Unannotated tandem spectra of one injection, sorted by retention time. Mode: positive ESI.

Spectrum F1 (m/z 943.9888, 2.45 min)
mz | Abundance
437.0680 | 28.0
492.2081 | 25.5
498.5028 | 27.4
508.4933 | 29.3
656.9046 | 35.7
740.8058 | 35.0
784.1647 | 23.6
843.4494 | 29.3
891.3839 | 21.0
943.9962 | 100.0

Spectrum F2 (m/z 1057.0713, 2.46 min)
mz | Abundance
136.0743 | 52.2
137.1097 | 25.9
463.1872 | 21.5
650.1324 | 18.5
821.5927 | 18.1
825.7683 | 33.2
940.3746 | 18.5
943.9872 | 100.0
944.9806 | 40.0
995.9514 | 21.9

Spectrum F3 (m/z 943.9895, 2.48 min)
mz | Abundance
439.2760 | 13.9
498.5071 | 17.5
565.9677 | 13.9
621.9487 | 14.4
696.0256 | 15.7
711.6340 | 17.5
769.9997 | 15.7
772.3598 | 13.9
901.9984 | 17.5
943.9824 | 100.0

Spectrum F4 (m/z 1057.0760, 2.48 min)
mz | Abundance
83.0152 | 12.8
98.0602 | 12.8
132.9077 | 13.1
136.0731 | 41.6
154.0869 | 15.0
740.2206 | 14.4
938.9587 | 12.2
943.9902 | 100.0
944.0969 | 15.0
944.9786 | 39.1

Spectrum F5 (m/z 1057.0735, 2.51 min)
mz | Abundance
136.0725 | 100.0
330.2480 | 16.9
389.8806 | 17.8
618.6965 | 18.2
659.7332 | 15.3
792.3561 | 15.7
943.9922 | 81.8
944.1067 | 14.4
945.0037 | 42.4
945.9960 | 26.3

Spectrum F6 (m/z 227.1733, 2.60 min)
mz | Abundance
96.0797 | 10.9
98.9650 | 9.4
114.0913 | 100.0
115.0923 | 11.2
116.9732 | 9.4
126.9661 | 9.7
158.0728 | 8.4
169.0085 | 11.2
170.0477 | 9.4
176.9740 | 8.4

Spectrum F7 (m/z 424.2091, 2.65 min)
mz | Abundance
152.0318 | 19.7
170.0502 | 18.8
171.0536 | 20.9
188.0565 | 30.7
198.0413 | 93.0
199.0431 | 21.3
216.0510 | 100.0
234.0632 | 21.3
311.1273 | 24.2
312.1288 | 19.3

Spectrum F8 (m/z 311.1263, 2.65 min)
mz | Abundance
125.0937 | 51.2
136.0745 | 37.2
150.0543 | 40.5
152.0400 | 40.5
157.1083 | 48.8
170.0451 | 100.0
188.0608 | 47.9
198.0469 | 48.8
216.0511 | 37.2
234.0599 | 33.9

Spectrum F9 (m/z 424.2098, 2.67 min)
mz | Abundance
152.0370 | 25.3
170.0484 | 19.5
198.0427 | 100.0
216.0518 | 73.0
220.0455 | 11.9
234.0625 | 10.5
235.0724 | 12.4
240.9168 | 13.4
268.0251 | 10.5
301.1338 | 10.9

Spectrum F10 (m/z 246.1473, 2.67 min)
mz | Abundance
114.0512 | 12.2
114.0894 | 10.8
136.0719 | 100.0
151.0745 | 13.3
152.0390 | 13.3
160.0752 | 13.8
162.9393 | 11.7
170.0567 | 14.1
188.0597 | 14.1
200.1169 | 12.7

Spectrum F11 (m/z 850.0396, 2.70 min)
mz | Abundance
107.9744 | 34.9
176.9926 | 25.6
198.0417 | 23.3
236.9513 | 23.8
300.9233 | 29.7
438.2130 | 26.2
788.1324 | 23.8
807.6634 | 29.7
807.9967 | 100.0
808.9954 | 52.3

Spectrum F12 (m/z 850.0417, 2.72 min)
mz | Abundance
262.0826 | 29.9
359.9426 | 27.9
389.9244 | 25.3
482.8389 | 27.9
537.4943 | 25.3
543.9692 | 29.2
554.2767 | 33.8
626.7783 | 26.6
703.3441 | 26.0
807.9854 | 100.0

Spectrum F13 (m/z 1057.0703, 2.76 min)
mz | Abundance
106.9407 | 13.6
136.0748 | 31.4
400.0146 | 16.6
537.0326 | 14.6
731.6033 | 14.2
760.7710 | 18.5
894.5894 | 13.2
943.9916 | 100.0
944.9846 | 43.0
946.9960 | 13.6

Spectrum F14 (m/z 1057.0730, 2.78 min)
mz | Abundance
136.0758 | 38.7
154.0795 | 20.6
349.8827 | 17.7
481.8639 | 25.0
525.8922 | 18.1
665.8005 | 25.0
740.2371 | 19.6
755.8220 | 20.6
944.0006 | 100.0
1027.9498 | 19.6

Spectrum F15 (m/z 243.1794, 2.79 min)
mz | Abundance
50.0542 | 26.1
99.0450 | 46.8
100.0491 | 26.6
102.0919 | 67.9
123.1159 | 62.8
128.0990 | 23.4
138.0763 | 22.0
145.0479 | 100.0
170.9521 | 22.5
202.1081 | 64.2

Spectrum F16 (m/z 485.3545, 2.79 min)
mz | Abundance
101.0950 | 36.1
102.0915 | 52.7
184.1667 | 53.9
202.1053 | 32.0
250.0662 | 33.1
292.8745 | 29.6
302.1949 | 41.4
345.2368 | 33.7
385.2664 | 49.7
485.3596 | 100.0

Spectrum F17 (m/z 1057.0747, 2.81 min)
mz | Abundance
94.1212 | 15.2
124.8445 | 14.1
136.0730 | 33.0
241.9375 | 14.5
556.6829 | 13.0
641.9117 | 15.6
743.6254 | 13.4
879.6331 | 22.5
943.9890 | 100.0
944.9819 | 24.3

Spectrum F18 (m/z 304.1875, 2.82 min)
mz | Abundance
93.0680 | 28.1
138.1218 | 100.0
139.1260 | 34.4
142.9957 | 31.2
156.1469 | 41.4
158.1654 | 30.5
163.1554 | 49.2
167.0400 | 50.0
178.0427 | 39.8
220.0633 | 39.8

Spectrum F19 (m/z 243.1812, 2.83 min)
mz | Abundance
62.0586 | 9.9
76.8870 | 10.5
92.8703 | 9.3
101.0250 | 16.4
102.0921 | 100.0
102.1118 | 20.6
103.1001 | 9.5
123.1179 | 57.1
128.1054 | 19.2
172.0782 | 12.3

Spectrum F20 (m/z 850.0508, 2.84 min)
mz | Abundance
178.9069 | 34.2
320.8932 | 32.9
467.9325 | 28.2
560.3281 | 30.2
608.7565 | 30.9
648.2203 | 31.5
655.9713 | 27.5
657.0013 | 26.9
662.3639 | 27.5
808.0007 | 100.0

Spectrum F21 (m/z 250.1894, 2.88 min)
mz | Abundance
108.0406 | 24.8
116.1081 | 41.6
123.1166 | 75.7
124.1250 | 85.1
145.0477 | 100.0
145.9045 | 26.6
171.1030 | 26.2
172.1277 | 26.2
178.9468 | 28.5
202.1068 | 57.5

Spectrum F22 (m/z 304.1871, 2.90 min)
mz | Abundance
79.9431 | 25.2
103.0506 | 21.7
127.0334 | 19.2
137.1494 | 19.7
138.1278 | 78.8
139.1237 | 19.2
156.1394 | 26.3
190.9499 | 19.2
246.8849 | 20.2
304.1909 | 100.0

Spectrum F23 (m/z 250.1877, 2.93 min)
mz | Abundance
102.0905 | 68.3
107.0869 | 8.5
107.9847 | 8.8
116.1078 | 100.0
117.1121 | 14.0
123.1168 | 37.4
142.1209 | 12.8
145.0506 | 8.5
184.1628 | 9.7
198.9310 | 16.3

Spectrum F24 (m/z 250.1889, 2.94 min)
mz | Abundance
95.0830 | 31.5
102.0914 | 100.0
116.1064 | 77.2
117.1059 | 17.2
120.0563 | 23.4
123.1162 | 77.7
124.1199 | 18.0
128.1063 | 26.4
142.1184 | 16.1
156.9761 | 13.7

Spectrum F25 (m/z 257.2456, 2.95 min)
mz | Abundance
100.0092 | 14.9
101.0229 | 12.9
102.0911 | 100.0
123.1168 | 49.3
128.1038 | 13.8
144.8341 | 12.9
145.0468 | 42.5
162.0766 | 14.0
202.1054 | 57.1
203.1117 | 16.0

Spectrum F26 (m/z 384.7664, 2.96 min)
mz | Abundance
102.0904 | 100.0
103.0919 | 30.7
123.1157 | 37.2
124.1217 | 23.2
128.1034 | 28.0
157.1382 | 21.2
162.0766 | 22.2
202.1054 | 39.6
284.1811 | 26.3
324.2113 | 25.9

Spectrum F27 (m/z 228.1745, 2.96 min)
mz | Abundance
94.0749 | 39.4
95.0833 | 38.5
101.0169 | 42.6
114.0904 | 43.4
116.1090 | 61.5
116.9280 | 37.7
123.1156 | 100.0
167.0631 | 42.6
173.9132 | 45.1
183.9548 | 45.9

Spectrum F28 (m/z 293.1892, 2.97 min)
mz | Abundance
95.0853 | 12.1
99.0437 | 28.7
101.0220 | 18.2
102.0901 | 76.5
123.1167 | 36.0
124.1249 | 8.3
128.1069 | 18.2
145.0483 | 100.0
146.0547 | 12.1
202.1064 | 86.4

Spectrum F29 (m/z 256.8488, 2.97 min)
mz | Abundance
99.0429 | 20.4
101.0234 | 10.7
102.0900 | 100.0
105.8608 | 9.9
123.1169 | 49.8
128.1046 | 20.4
145.0484 | 29.4
151.9228 | 9.9
202.1078 | 41.4
241.1424 | 12.7

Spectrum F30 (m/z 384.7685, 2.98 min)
mz | Abundance
94.1000 | 17.2
102.0900 | 100.0
123.1134 | 34.9
144.1021 | 25.7
145.0475 | 33.3
166.1537 | 17.2
202.1056 | 47.9
228.1345 | 18.4
242.1665 | 18.4
345.2258 | 22.2

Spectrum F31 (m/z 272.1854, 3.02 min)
mz | Abundance
93.0199 | 24.4
111.0758 | 28.9
116.1062 | 25.0
123.1153 | 92.8
145.0473 | 100.0
148.0859 | 32.2
185.1142 | 28.9
187.1840 | 27.8
202.1001 | 26.1
246.1973 | 28.9

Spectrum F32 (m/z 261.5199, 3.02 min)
mz | Abundance
102.0898 | 42.8
116.1055 | 71.6
117.1099 | 34.8
123.1160 | 100.0
124.1179 | 19.2
143.0956 | 26.8
145.0494 | 50.8
202.1067 | 40.0
214.9615 | 20.0
227.1439 | 22.4

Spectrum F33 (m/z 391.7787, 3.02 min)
mz | Abundance
95.0833 | 56.0
102.0905 | 73.1
116.1073 | 100.0
123.1130 | 30.9
200.1450 | 35.4
202.1055 | 64.0
203.1218 | 38.3
241.1888 | 53.7
271.1099 | 32.0
285.1836 | 57.1

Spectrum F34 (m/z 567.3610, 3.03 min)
mz | Abundance
79.8932 | 38.2
145.0666 | 29.4
202.1074 | 100.0
286.1924 | 37.5
367.8053 | 30.9
442.4980 | 40.4
486.2815 | 52.9
505.0161 | 30.2
551.6083 | 27.2
565.3094 | 32.3

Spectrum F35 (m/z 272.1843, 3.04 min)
mz | Abundance
101.0209 | 31.4
102.1000 | 29.1
115.0374 | 48.8
123.1191 | 100.0
124.1227 | 27.9
126.0549 | 29.7
145.0471 | 55.2
182.1506 | 27.3
216.9504 | 32.0
247.1287 | 28.5

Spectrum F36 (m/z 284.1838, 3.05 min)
mz | Abundance
61.0000 | 19.8
93.0506 | 24.1
102.0900 | 28.9
123.1161 | 72.0
143.0947 | 46.6
145.0458 | 66.0
202.0558 | 22.4
202.1046 | 100.0
228.1298 | 23.3
234.9516 | 26.7

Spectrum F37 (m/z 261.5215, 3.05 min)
mz | Abundance
85.0128 | 25.6
85.0623 | 28.4
102.0914 | 79.2
109.1044 | 27.5
116.1049 | 58.8
122.0514 | 25.6
123.1180 | 64.5
128.1057 | 37.5
145.0462 | 100.0
202.1092 | 75.8

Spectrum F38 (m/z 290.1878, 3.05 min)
mz | Abundance
99.0442 | 21.9
102.0909 | 68.5
115.0737 | 27.1
123.1156 | 100.0
143.0921 | 22.3
144.0209 | 21.9
145.0501 | 71.7
202.1064 | 80.5
203.1125 | 31.5
228.1224 | 50.6

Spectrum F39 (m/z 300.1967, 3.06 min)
mz | Abundance
99.0450 | 25.8
116.1044 | 45.5
123.1182 | 64.8
126.0549 | 20.2
138.1268 | 44.0
143.0947 | 30.5
145.0483 | 100.0
159.0654 | 40.2
202.1081 | 85.9
216.1227 | 24.6

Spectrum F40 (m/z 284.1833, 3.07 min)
mz | Abundance
84.0191 | 13.4
99.0420 | 30.9
102.0915 | 26.6
123.1160 | 45.7
124.1189 | 28.2
128.0876 | 14.1
145.0483 | 100.0
146.0524 | 13.2
190.8616 | 13.6
202.1056 | 70.0

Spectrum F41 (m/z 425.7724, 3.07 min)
mz | Abundance
88.0920 | 26.5
102.0962 | 28.5
123.1163 | 74.3
143.0908 | 26.5
145.0469 | 63.6
184.1347 | 28.5
202.1063 | 100.0
228.1221 | 34.4
284.6858 | 29.2
285.1918 | 48.2

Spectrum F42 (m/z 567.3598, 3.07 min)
mz | Abundance
58.0396 | 24.0
144.0590 | 23.6
145.0480 | 39.4
167.1582 | 22.6
202.1091 | 100.0
284.1926 | 23.1
485.2808 | 48.1
486.2770 | 23.1
513.3470 | 25.5
567.3679 | 93.8

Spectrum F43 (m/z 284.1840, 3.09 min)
mz | Abundance
92.0625 | 9.2
99.0441 | 13.6
102.0882 | 24.4
123.1171 | 29.9
126.0538 | 9.8
143.0916 | 15.0
145.0483 | 58.5
146.0572 | 11.1
202.1067 | 100.0
203.1102 | 25.0

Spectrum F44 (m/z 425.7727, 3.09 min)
mz | Abundance
102.0935 | 29.9
123.1125 | 81.4
145.0493 | 97.6
184.0952 | 17.9
184.1287 | 19.6
202.1089 | 100.0
254.1363 | 27.1
284.1891 | 23.7
298.6830 | 18.9
337.2693 | 22.3

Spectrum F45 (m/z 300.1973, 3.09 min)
mz | Abundance
102.0894 | 100.0
115.0393 | 24.9
123.1167 | 63.1
128.1028 | 34.9
138.1275 | 40.5
145.0479 | 34.6
159.0654 | 30.2
202.1044 | 54.8
216.1188 | 93.4
228.1223 | 22.7

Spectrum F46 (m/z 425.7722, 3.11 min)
mz | Abundance
91.0513 | 33.3
123.1190 | 69.9
143.0925 | 99.4
145.0526 | 77.8
146.0494 | 32.7
187.0996 | 33.3
202.1026 | 100.0
203.1173 | 34.6
297.6886 | 37.9
341.2397 | 41.8

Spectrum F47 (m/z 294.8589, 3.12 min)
mz | Abundance
99.0434 | 70.6
101.0200 | 41.7
102.0903 | 82.8
116.1122 | 30.0
123.1155 | 83.9
143.0925 | 51.1
145.0521 | 100.0
159.0683 | 78.9
184.0940 | 54.4
202.1049 | 60.5

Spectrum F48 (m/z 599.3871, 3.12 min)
mz | Abundance
202.1119 | 38.3
216.1136 | 60.8
216.1450 | 38.3
217.1205 | 35.8
219.0457 | 36.7
298.1958 | 38.3
343.2095 | 35.0
436.0197 | 37.5
462.8528 | 47.5
599.3820 | 100.0

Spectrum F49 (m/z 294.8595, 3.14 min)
mz | Abundance
99.0453 | 33.3
102.0922 | 44.0
115.0391 | 37.5
143.0924 | 47.7
145.0491 | 90.7
156.0970 | 39.4
159.0649 | 40.3
202.1048 | 100.0
216.1194 | 43.1
245.1365 | 56.5

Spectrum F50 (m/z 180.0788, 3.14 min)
mz | Abundance
100.8749 | 20.6
100.9049 | 18.5
124.9222 | 21.9
146.0559 | 18.5
148.9736 | 21.9
150.0531 | 27.7
151.0432 | 18.9
152.0589 | 48.7
178.0656 | 26.9
180.0825 | 100.0

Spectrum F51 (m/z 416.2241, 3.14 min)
mz | Abundance
99.0410 | 17.2
102.0940 | 17.2
124.9423 | 16.8
159.0645 | 32.5
160.0734 | 19.7
202.1059 | 18.2
216.1244 | 100.0
217.1322 | 18.6
242.1344 | 16.8
272.9120 | 19.7

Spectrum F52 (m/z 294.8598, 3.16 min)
mz | Abundance
65.9870 | 20.6
99.0449 | 32.7
102.0925 | 69.5
110.0983 | 16.8
123.1166 | 100.0
143.0955 | 33.0
145.0488 | 81.9
159.0660 | 30.8
202.1063 | 36.1
216.1232 | 27.7

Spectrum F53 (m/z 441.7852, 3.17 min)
mz | Abundance
102.0397 | 28.2
102.0897 | 100.0
123.1166 | 77.3
158.9497 | 28.2
202.1030 | 65.7
216.1213 | 47.0
285.1780 | 34.8
314.9380 | 32.6
324.2155 | 35.9
371.2217 | 28.7

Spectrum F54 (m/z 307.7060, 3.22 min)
mz | Abundance
116.1063 | 100.0
123.1160 | 72.7
139.0348 | 35.6
145.0499 | 38.0
151.0352 | 39.9
159.0651 | 39.3
169.0454 | 51.4
202.1064 | 66.4
220.0685 | 50.1
238.0770 | 36.3

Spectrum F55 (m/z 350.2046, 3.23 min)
mz | Abundance
101.0254 | 15.0
102.0877 | 14.0
123.1161 | 32.5
143.0940 | 64.9
145.0495 | 31.4
159.0638 | 19.5
202.1052 | 100.0
203.1056 | 15.0
216.1231 | 41.3
285.1818 | 15.2

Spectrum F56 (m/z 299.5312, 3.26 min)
mz | Abundance
99.0432 | 56.2
102.0889 | 58.1
115.0674 | 23.0
116.1055 | 100.0
123.1165 | 98.5
129.0085 | 21.5
143.0859 | 21.5
145.0493 | 80.8
202.1078 | 97.0
216.1181 | 48.7

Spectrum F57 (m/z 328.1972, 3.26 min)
mz | Abundance
115.0332 | 31.7
123.1161 | 57.5
145.0483 | 90.3
154.9801 | 28.5
156.1071 | 31.7
163.0614 | 52.1
202.1056 | 100.0
203.1029 | 26.3
216.1232 | 54.3
227.1390 | 27.4

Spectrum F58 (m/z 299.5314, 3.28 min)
mz | Abundance
102.0920 | 28.5
115.0374 | 19.0
116.1072 | 24.3
123.1155 | 100.0
124.1205 | 25.2
145.0506 | 67.5
159.0616 | 22.6
197.0485 | 21.6
202.1066 | 43.9
245.1491 | 33.1

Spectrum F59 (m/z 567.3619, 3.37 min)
mz | Abundance
144.0615 | 39.4
245.1531 | 40.9
273.0371 | 34.6
284.1877 | 57.5
285.1750 | 62.2
286.1824 | 43.3
343.9143 | 48.8
384.1992 | 40.2
485.2880 | 60.6
567.3555 | 100.0

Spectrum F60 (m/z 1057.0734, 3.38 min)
mz | Abundance
136.0732 | 51.1
261.1874 | 30.8
347.1849 | 34.6
698.8693 | 22.0
703.7501 | 20.9
716.7510 | 20.9
786.3061 | 20.9
943.9764 | 100.0
944.9902 | 24.7
945.0014 | 31.9

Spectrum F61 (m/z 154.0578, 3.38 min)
mz | Abundance
99.0323 | 17.0
101.0130 | 16.0
109.0441 | 32.3
113.0353 | 16.0
120.0456 | 18.0
121.0430 | 17.3
125.0158 | 24.8
127.0350 | 100.0
145.0522 | 15.7
151.0458 | 18.6

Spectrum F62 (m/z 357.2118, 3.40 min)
mz | Abundance
99.0448 | 20.1
115.0391 | 43.0
123.1156 | 63.7
143.0926 | 73.9
144.0811 | 29.4
145.0498 | 33.1
159.0644 | 86.4
202.1077 | 81.6
216.1216 | 100.0
324.2216 | 27.2

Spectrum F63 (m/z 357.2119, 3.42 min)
mz | Abundance
53.0145 | 25.8
115.0377 | 38.7
123.1188 | 36.3
143.0889 | 100.0
144.0803 | 77.4
145.0480 | 50.0
159.0669 | 59.3
202.1054 | 40.3
216.1185 | 78.2
271.8969 | 24.6

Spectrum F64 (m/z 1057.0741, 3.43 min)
mz | Abundance
136.0774 | 74.1
263.1919 | 29.0
543.4256 | 32.1
563.9567 | 24.4
608.2750 | 19.7
812.7333 | 20.7
839.9725 | 23.8
943.9938 | 100.0
945.9852 | 22.3
1001.9771 | 22.8

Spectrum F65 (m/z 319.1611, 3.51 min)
mz | Abundance
62.9744 | 25.4
83.9772 | 28.8
130.0571 | 25.9
131.0736 | 25.4
167.0725 | 100.0
198.0526 | 26.8
202.1094 | 38.5
216.1262 | 37.1
274.0204 | 48.3
276.0212 | 85.4

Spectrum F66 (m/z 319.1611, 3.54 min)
mz | Abundance
123.1135 | 22.9
167.0700 | 91.7
177.9522 | 20.3
183.0434 | 22.6
202.1010 | 27.1
227.1373 | 22.6
228.0940 | 19.9
245.1520 | 33.8
274.0229 | 100.0
276.0179 | 79.7

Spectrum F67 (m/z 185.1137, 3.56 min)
mz | Abundance
97.9656 | 24.6
98.9796 | 100.0
113.9448 | 21.2
114.9541 | 19.6
123.9874 | 17.9
154.0670 | 20.1

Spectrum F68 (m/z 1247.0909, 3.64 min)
mz | Abundance
119.1293 | 7.9
135.0040 | 6.8
232.9547 | 7.6
234.0648 | 7.3
325.2039 | 6.5
326.0889 | 100.0
327.0933 | 31.8
344.0990 | 7.9
589.1850 | 10.0
790.0165 | 6.5

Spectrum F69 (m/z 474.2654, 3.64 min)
mz | Abundance
106.0882 | 48.5
140.1091 | 43.4
159.0628 | 55.6
162.1122 | 40.4
164.9654 | 50.5
255.7637 | 43.4
260.1483 | 100.0
286.1656 | 42.4
296.1090 | 59.6
471.3401 | 49.5

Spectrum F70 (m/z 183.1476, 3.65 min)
mz | Abundance
75.8850 | 11.2
94.9495 | 13.2
98.9842 | 100.0
102.0921 | 12.0
116.9948 | 9.5
120.9523 | 17.9
120.9896 | 12.0
130.9485 | 9.8
132.0029 | 16.8
165.0651 | 11.2

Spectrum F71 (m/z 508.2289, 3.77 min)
mz | Abundance
190.9910 | 21.0
265.0421 | 20.1
272.0283 | 26.5
320.8467 | 23.3
326.0880 | 100.0
327.0870 | 35.6
329.1097 | 23.3
353.8661 | 22.4
368.9933 | 27.9
415.1099 | 27.9

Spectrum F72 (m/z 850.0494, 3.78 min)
mz | Abundance
301.9806 | 22.9
326.0837 | 21.9
351.2464 | 25.7
357.9552 | 23.5
365.8954 | 33.9
369.9077 | 24.0
490.8266 | 22.4
695.9855 | 24.6
807.9737 | 44.3
808.0055 | 100.0

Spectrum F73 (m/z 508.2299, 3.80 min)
mz | Abundance
205.1076 | 18.9
205.1247 | 34.4
306.8491 | 18.5
326.0910 | 100.0
327.0933 | 30.6
327.1591 | 17.7
379.0899 | 18.1
403.7850 | 17.7
414.8868 | 17.7
431.8900 | 21.1

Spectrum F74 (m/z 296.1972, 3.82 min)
mz | Abundance
70.9065 | 13.0
98.0950 | 100.0
105.0370 | 15.4
119.0857 | 15.6
139.1118 | 14.2
184.1078 | 15.6
185.1147 | 14.2
198.1312 | 14.2
239.1005 | 16.2
259.9535 | 13.6

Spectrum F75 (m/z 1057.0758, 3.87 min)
mz | Abundance
135.8378 | 19.4
136.0734 | 100.0
136.0977 | 19.0
140.0713 | 20.8
587.8183 | 20.8
720.5498 | 19.9
852.3742 | 20.8
943.5444 | 19.4
943.9897 | 25.0
944.9857 | 25.0

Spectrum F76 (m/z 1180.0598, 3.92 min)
mz | Abundance
157.0758 | 26.2
259.0584 | 100.0
260.0623 | 52.9
468.3412 | 28.5
480.8460 | 23.3
626.8023 | 30.8
692.6633 | 24.4
784.8049 | 27.3
943.9755 | 36.0
944.9919 | 25.6

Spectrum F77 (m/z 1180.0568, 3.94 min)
mz | Abundance
196.0578 | 24.1
257.1851 | 27.2
259.0563 | 100.0
261.1165 | 26.1
397.1692 | 21.0
515.2293 | 31.3
643.2230 | 21.5
807.6118 | 22.0
880.1105 | 37.9
944.0032 | 69.7

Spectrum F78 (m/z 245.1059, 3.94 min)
mz | Abundance
115.0481 | 26.0
124.8755 | 30.3
128.0525 | 26.5
149.0028 | 26.0
150.9675 | 29.2
182.0324 | 31.3
216.0758 | 54.1
217.0850 | 100.0
218.0937 | 56.2
243.0946 | 53.0

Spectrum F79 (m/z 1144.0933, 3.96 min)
mz | Abundance
105.8935 | 9.3
205.1344 | 9.7
223.0911 | 100.0
223.1506 | 9.9
224.0983 | 9.5
277.1934 | 11.0
291.1941 | 9.3
724.7499 | 11.4
943.9745 | 13.1
944.0196 | 15.6

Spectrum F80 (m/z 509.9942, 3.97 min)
mz | Abundance
125.1147 | 33.8
180.9546 | 37.3
184.1520 | 100.0
238.8607 | 31.0
279.1087 | 31.0
282.9357 | 38.7
335.0398 | 31.0
359.9539 | 35.9
430.3240 | 31.0
453.1753 | 33.1

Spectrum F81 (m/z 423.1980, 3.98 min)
mz | Abundance
95.0330 | 51.0
141.9955 | 52.1
165.0754 | 51.0
166.0742 | 46.9
223.0948 | 100.0
224.0972 | 77.5
232.1504 | 43.9
251.9741 | 53.1
258.0607 | 46.9
316.9550 | 51.0

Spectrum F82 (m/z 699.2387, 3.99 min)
mz | Abundance
108.9466 | 43.6
263.9676 | 43.6
263.9891 | 65.8
321.0502 | 77.8
322.0499 | 100.0
323.0417 | 53.9
324.0481 | 70.1
350.0429 | 51.3
461.2471 | 53.0
522.4109 | 51.3

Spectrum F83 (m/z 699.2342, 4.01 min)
mz | Abundance
206.0876 | 22.9
220.9115 | 18.7
251.9653 | 27.0
263.9685 | 20.2
290.0158 | 20.2
320.0237 | 36.7
321.0339 | 41.6
322.0460 | 100.0
324.0386 | 30.3
545.6692 | 22.5

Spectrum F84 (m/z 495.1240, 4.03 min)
mz | Abundance
170.0528 | 15.2
187.1377 | 21.9
208.0638 | 16.3
253.2487 | 18.2
259.0601 | 100.0
260.0612 | 24.1
261.0651 | 14.4
273.7643 | 22.6
345.0076 | 14.8
359.2518 | 17.0

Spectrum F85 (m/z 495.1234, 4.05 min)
mz | Abundance
208.8283 | 18.0
249.0129 | 15.0
254.1048 | 17.7
259.0559 | 100.0
260.0591 | 37.3
261.0588 | 15.4
263.9740 | 18.6
318.8961 | 20.6
342.2259 | 16.0
415.8119 | 17.7

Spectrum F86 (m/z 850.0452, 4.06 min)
mz | Abundance
50.0796 | 34.4
204.8922 | 38.2
255.9228 | 40.5
310.8438 | 42.0
400.8271 | 34.4
484.8438 | 36.6
559.2263 | 35.9
565.4612 | 41.2
808.0104 | 100.0
808.9855 | 43.5

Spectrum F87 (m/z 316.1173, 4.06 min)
mz | Abundance
106.0267 | 31.1
109.9836 | 30.6
129.9687 | 33.7
130.0652 | 86.0
145.0257 | 34.2
180.0599 | 71.0
185.0719 | 28.0
200.0686 | 100.0
226.0771 | 28.0
228.1004 | 55.4

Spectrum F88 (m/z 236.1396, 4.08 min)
mz | Abundance
45.9700 | 24.6
98.0977 | 26.6
106.9922 | 25.1
107.0848 | 23.7
136.0532 | 41.1
138.0450 | 36.7
142.1207 | 100.0
156.9737 | 24.2
170.9625 | 22.2
198.9306 | 35.7

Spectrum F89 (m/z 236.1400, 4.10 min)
mz | Abundance
97.1028 | 16.7
123.1124 | 24.8
124.1117 | 36.8
131.0055 | 17.8
136.0523 | 76.0
138.0462 | 17.4
142.1218 | 100.0
143.1257 | 35.7
152.0406 | 19.0
203.1467 | 16.7

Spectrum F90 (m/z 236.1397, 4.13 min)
mz | Abundance
69.0055 | 38.0
69.9096 | 30.1
96.0153 | 21.7
122.9658 | 26.5
124.1096 | 48.2
136.0523 | 27.7
142.1236 | 100.0
143.1290 | 29.5
156.0947 | 21.1
195.0727 | 29.5

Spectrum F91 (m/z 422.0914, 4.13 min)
mz | Abundance
94.9127 | 8.8
116.9797 | 8.7
123.0241 | 70.1
140.0526 | 8.8
165.0702 | 100.0
166.0765 | 27.5
219.1756 | 9.0
237.0524 | 9.1
300.8923 | 9.6
313.2080 | 9.0

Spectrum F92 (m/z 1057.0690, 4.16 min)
mz | Abundance
114.1107 | 42.1
133.9845 | 57.9
136.0753 | 64.2
472.4297 | 49.5
498.4939 | 43.2
527.5271 | 58.9
780.8241 | 43.2
894.0540 | 46.3
943.9728 | 100.0
943.9797 | 77.9

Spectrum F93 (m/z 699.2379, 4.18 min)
mz | Abundance
210.0527 | 27.5
212.0534 | 24.9
251.9675 | 26.5
253.9664 | 48.2
290.0190 | 46.0
320.0317 | 55.6
322.0469 | 100.0
323.0462 | 35.1
324.0443 | 80.8
381.0802 | 43.8

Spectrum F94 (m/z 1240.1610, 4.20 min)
mz | Abundance
200.0642 | 17.6
226.0789 | 18.0
228.0990 | 11.6
258.1064 | 43.4
259.1158 | 36.6
319.1597 | 100.0
319.2301 | 10.1
320.1643 | 14.0
840.0012 | 10.9
936.2096 | 14.5

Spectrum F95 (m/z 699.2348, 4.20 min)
mz | Abundance
251.9715 | 67.6
276.0021 | 31.2
290.0226 | 27.1
292.0190 | 23.4
320.0294 | 46.1
321.0392 | 38.3
322.0442 | 100.0
323.0440 | 41.7
324.0436 | 47.4
381.0861 | 32.4

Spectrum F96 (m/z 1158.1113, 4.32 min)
mz | Abundance
237.0307 | 16.0
237.1091 | 100.0
238.1111 | 28.4
240.0988 | 16.7
241.0634 | 18.4
294.0949 | 15.6
463.0326 | 16.7
827.9252 | 19.5
1003.9058 | 16.7
1115.0251 | 16.3

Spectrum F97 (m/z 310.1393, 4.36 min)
mz | Abundance
93.0123 | 22.1
102.0940 | 19.6
107.9785 | 21.3
125.0105 | 23.8
129.0704 | 19.2
144.0376 | 20.8
160.9735 | 100.0
162.9711 | 50.4
181.0269 | 24.2
205.1030 | 20.8

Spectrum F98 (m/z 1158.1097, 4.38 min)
mz | Abundance
75.8815 | 13.6
145.0641 | 18.5
237.1087 | 100.0
238.1075 | 28.3
240.0864 | 13.9
275.0435 | 13.9
351.1381 | 14.5
680.9741 | 14.5
804.6393 | 15.6
943.9753 | 16.2

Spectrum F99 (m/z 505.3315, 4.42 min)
mz | Abundance
94.1116 | 3.0
145.0522 | 3.3
155.0717 | 3.7
277.1470 | 3.0
307.0027 | 3.4
331.2183 | 3.3
364.1994 | 2.9
371.2220 | 3.1
474.7988 | 3.1
505.3337 | 100.0

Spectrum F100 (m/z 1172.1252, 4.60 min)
mz | Abundance
78.0819 | 14.8
250.1743 | 32.0
251.1254 | 100.0
252.1289 | 32.4
551.0477 | 16.0
603.8409 | 20.7
614.8611 | 18.8
674.8854 | 18.0
945.0047 | 22.3
1070.5242 | 19.5

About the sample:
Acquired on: maXis
Study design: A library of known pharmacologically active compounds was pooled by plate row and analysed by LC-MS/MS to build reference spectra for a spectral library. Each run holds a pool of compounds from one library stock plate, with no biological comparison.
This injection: run type: standard; extract: methanol; dose: 10 µM
Study: NIH Pharmacologically Active Library
